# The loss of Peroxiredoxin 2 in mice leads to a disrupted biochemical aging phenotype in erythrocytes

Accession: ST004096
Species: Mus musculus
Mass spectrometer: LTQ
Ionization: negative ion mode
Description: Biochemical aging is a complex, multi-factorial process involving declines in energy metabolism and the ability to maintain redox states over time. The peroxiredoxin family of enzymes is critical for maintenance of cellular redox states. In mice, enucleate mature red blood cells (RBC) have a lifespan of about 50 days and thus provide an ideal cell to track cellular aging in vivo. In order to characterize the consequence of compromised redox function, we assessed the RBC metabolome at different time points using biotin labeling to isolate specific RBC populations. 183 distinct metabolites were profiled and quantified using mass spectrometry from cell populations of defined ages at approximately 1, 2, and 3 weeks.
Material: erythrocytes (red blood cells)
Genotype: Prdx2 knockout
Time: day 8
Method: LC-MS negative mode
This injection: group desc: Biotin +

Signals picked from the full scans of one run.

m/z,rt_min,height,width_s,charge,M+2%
478.2,5.23,5.0e3,4,-,-
508.3,5.23,3.7e3,4,-,-
210.1,5.23,3.3e3,7,-,-
461.3,5.23,3.3e3,4,-,-
160.2,5.23,3.0e3,13,-,-
154.2,5.23,2.9e3,15,-,-
489.4,5.23,2.8e3,7,-,-
742.4,5.23,2.3e3,4,-,-
835.4,5.23,1.4e3,5,-,-
235.2,5.24,1.2e4,2,-,-
644.2,5.24,7.6e3,1,-,-
438.3,5.24,7.6e3,3,-,-
569.0,5.24,7.1e3,2,1,-
322.5,5.24,6.8e3,2,-,-
369.3,5.24,6.5e3,2,-,-
511.3,5.24,4.9e3,2,-,-
515.5,5.24,4.9e3,2,-,-
654.2,5.24,3.7e3,2,-,-
525.1,5.24,2.2e3,3,-,-
596.2,5.24,1.8e3,4,-,-
567.0,5.24,1.7e3,4,-,-
597.8,5.24,1.6e3,3,-,-
690.2,5.24,1.5e3,3,-,-
748.3,5.24,1.2e3,7,-,-
262.1,5.24,1.2e4,2,-,-
474.3,5.24,1.1e4,3,-,-
289.1,5.24,1.0e4,5,-,-
444.3,5.24,1.0e4,2,-,-
268.5,5.24,8.9e3,3,-,-
443.3,5.24,7.7e3,3,-,-
303.3,5.24,7.1e3,3,-,-
358.4,5.24,6.5e3,2,-,-
205.1,5.24,5.4e3,4,-,-
386.3,5.24,4.7e3,3,-,-
791.9,5.24,4.1e3,2,1,-
471.1,5.24,4.1e3,4,-,-
486.4,5.24,3.3e3,4,-,-
692.3,5.24,1.9e3,3,-,-
666.6,5.24,1.6e3,4,-,-
505.4,5.24,1.5e3,5,-,-
619.4,5.24,1.0e3,4,-,-
618.1,5.24,9.1e2,5,-,-
453.3,5.25,1.1e4,2,-,-
473.4,5.25,1.1e4,3,-,-
464.2,5.25,4.8e3,8,-,-
388.2,5.25,4.4e3,2,-,-
351.2,5.25,4.0e3,4,-,-
240.3,5.25,3.3e3,6,-,-
493.1,5.25,2.6e3,4,-,-
128.2,5.25,2.6e3,7,-,-
451.3,5.25,2.5e3,3,-,-
481.4,5.25,2.5e3,5,-,-
349.3,5.25,2.4e3,2,-,-
485.2,5.25,2.4e3,5,-,-
513.8,5.25,1.6e3,2,-,-
604.1,5.25,1.4e3,3,-,-
484.1,5.25,1.4e3,4,-,-
554.3,5.25,1.3e3,4,-,-
885.2,5.25,1.3e3,3,-,-
110.2,5.25,1.2e3,3,-,-
418.3,5.26,9.4e3,2,-,-
419.7,5.26,7.1e3,4,-,-
488.5,5.26,4.5e3,2,-,-
425.3,5.26,4.3e3,4,-,-
432.5,5.26,3.4e3,4,-,-
130.2,5.26,2.8e3,8,-,-
452.5,5.26,2.8e3,3,-,-
771.9,5.26,2.7e3,3,-,-
580.4,5.26,1.9e3,2,-,-
500.3,5.26,1.8e3,9,-,-
529.2,5.26,1.7e3,6,-,-
582.3,5.26,1.4e3,5,-,-
583.4,5.26,9.9e2,2,-,-
411.4,5.27,6.8e3,3,-,-
169.2,5.27,5.6e3,30,-,-
197.2,5.27,5.0e3,6,-,-
761.8,5.27,4.0e3,3,-,-
794.9,5.27,3.8e3,3,-,-
288.4,5.27,3.3e3,2,-,-
307.2,5.27,7.3e3,3,-,-
791.4,5.27,7.3e3,2,1,-
744.4,5.27,4.2e3,4,-,-
561.3,5.28,1.2e4,3,-,-
531.3,5.28,1.0e4,3,-,-
270.4,5.28,9.6e3,5,-,-
874.5,5.28,8.7e3,5,-,-
558.9,5.28,8.3e3,3,-,-
117.2,5.28,8.1e3,12,-,-
150.2,5.28,7.8e3,14,-,-
441.3,5.28,7.7e3,4,-,-
334.5,5.28,5.8e3,6,-,-
380.7,5.28,5.7e3,5,-,-
394.3,5.28,5.6e3,6,-,-
306.1,5.28,3.9e3,3,-,-
822.3,5.28,3.6e3,3,-,-
537.7,5.28,3.6e3,3,-,-
536.0,5.28,3.6e3,4,-,-
763.5,5.28,3.6e3,3,-,-
807.6,5.28,3.5e3,6,-,-
733.7,5.28,2.8e3,3,-,-
610.4,5.28,2.6e3,3,-,-
592.2,5.28,2.5e3,5,-,-
219.2,5.29,1.2e4,4,-,-
588.3,5.29,1.2e4,2,-,-
778.5,5.29,1.1e4,3,-,-
777.6,5.29,1.1e4,1,-,-
102.2,5.29,1.1e4,4,-,-
767.5,5.29,1.0e4,1,-,-
464.7,5.29,9.9e3,3,-,-
521.1,5.29,9.2e3,3,-,-
776.1,5.29,8.7e3,4,-,-
642.4,5.29,8.6e3,2,-,-
188.3,5.29,8.5e3,3,-,-
523.5,5.29,8.5e3,2,-,-
420.6,5.29,7.9e3,4,-,-
490.6,5.29,6.9e3,3,-,-
884.6,5.29,6.6e3,3,-,-
408.4,5.29,6.5e3,3,-,-
224.3,5.29,5.7e3,3,-,-
376.3,5.29,5.2e3,3,-,-
536.7,5.29,4.5e3,4,-,-
596.9,5.29,4.4e3,2,-,-
558.3,5.29,3.8e3,5,-,-
374.5,5.29,1.2e4,2,-,-
440.3,5.29,1.2e4,3,-,-
401.2,5.29,1.1e4,2,-,-
228.7,5.29,1.1e4,2,-,-
424.4,5.29,9.2e3,3,-,-
500.0,5.29,9.2e3,2,-,-
871.3,5.29,8.3e3,3,-,-
819.0,5.29,8.3e3,2,-,-
220.1,5.29,8.0e3,3,-,-
247.6,5.29,7.9e3,3,-,-
487.1,5.29,7.7e3,3,-,-
861.1,5.29,6.6e3,3,1,-
520.2,5.29,6.0e3,2,-,-
202.3,5.29,5.5e3,7,-,-
192.3,5.29,5.3e3,4,-,-
560.4,5.29,5.3e3,4,-,-
203.4,5.29,5.0e3,2,-,-
336.3,5.29,4.8e3,3,-,-
126.2,5.29,4.6e3,3,-,-
706.7,5.29,4.4e3,3,-,-
462.0,5.29,4.3e3,5,-,-
551.1,5.29,3.9e3,2,-,-
613.3,5.29,3.4e3,3,-,-
522.4,5.29,3.3e3,5,-,-
557.3,5.29,3.2e3,5,-,-
236.3,5.29,3.1e3,8,-,-
731.4,5.29,2.6e3,5,-,-
378.7,5.30,1.2e4,3,-,-
857.6,5.30,9.9e3,2,1,-
361.3,5.30,9.0e3,4,-,-
472.4,5.30,7.9e3,3,-,-
414.4,5.30,7.4e3,3,-,-
530.4,5.30,7.3e3,3,-,-
503.4,5.30,6.4e3,3,-,-
335.4,5.30,6.2e3,3,-,-
348.4,5.30,6.0e3,3,-,-
492.2,5.30,5.7e3,5,-,-
170.2,5.30,5.2e3,3,-,-
533.3,5.30,4.3e3,4,-,-
218.1,5.30,3.6e3,4,-,-
581.3,5.30,2.7e3,6,-,-
303.0,5.31,6.6e3,2,-,-
272.3,5.31,5.9e3,3,-,-
114.1,5.31,5.8e3,6,-,-
479.1,5.31,4.7e3,4,-,-
490.1,5.31,3.7e3,5,-,-
458.4,5.31,3.1e3,4,-,-
505.9,5.32,7.3e3,5,-,-
543.0,5.32,3.7e3,4,-,-
648.6,5.32,3.0e3,2,-,-
438.3,5.32,2.8e3,2,-,-
233.2,5.32,1.1e4,4,-,-
411.6,5.32,7.8e3,2,-,-
382.1,5.32,5.4e3,5,-,-
662.8,5.32,3.1e3,4,-,-
427.2,5.33,1.1e4,4,-,-
266.3,5.33,7.5e3,2,-,-
848.2,5.33,4.5e3,2,-,-
575.2,5.33,1.8e3,2,-,-
652.8,5.33,4.7e3,3,-,-
793.5,5.33,2.5e3,4,-,-
751.8,5.33,2.4e3,2,-,-
152.2,5.34,1.2e4,5,-,-
475.4,5.34,1.1e4,4,-,-
484.9,5.34,1.1e4,2,-,-
400.1,5.34,1.1e4,5,-,-
235.3,5.34,1.1e4,3,-,-
162.6,5.34,9.8e3,3,-,-
240.6,5.34,9.5e3,4,-,-
127.2,5.34,9.0e3,4,-,-
585.3,5.34,8.7e3,1,-,-
174.1,5.34,8.5e3,3,-,-
538.3,5.34,8.2e3,3,-,-
275.5,5.34,8.1e3,6,-,-
818.5,5.34,7.9e3,4,-,-
549.2,5.34,7.9e3,4,-,-
223.2,5.34,7.7e3,1,-,-
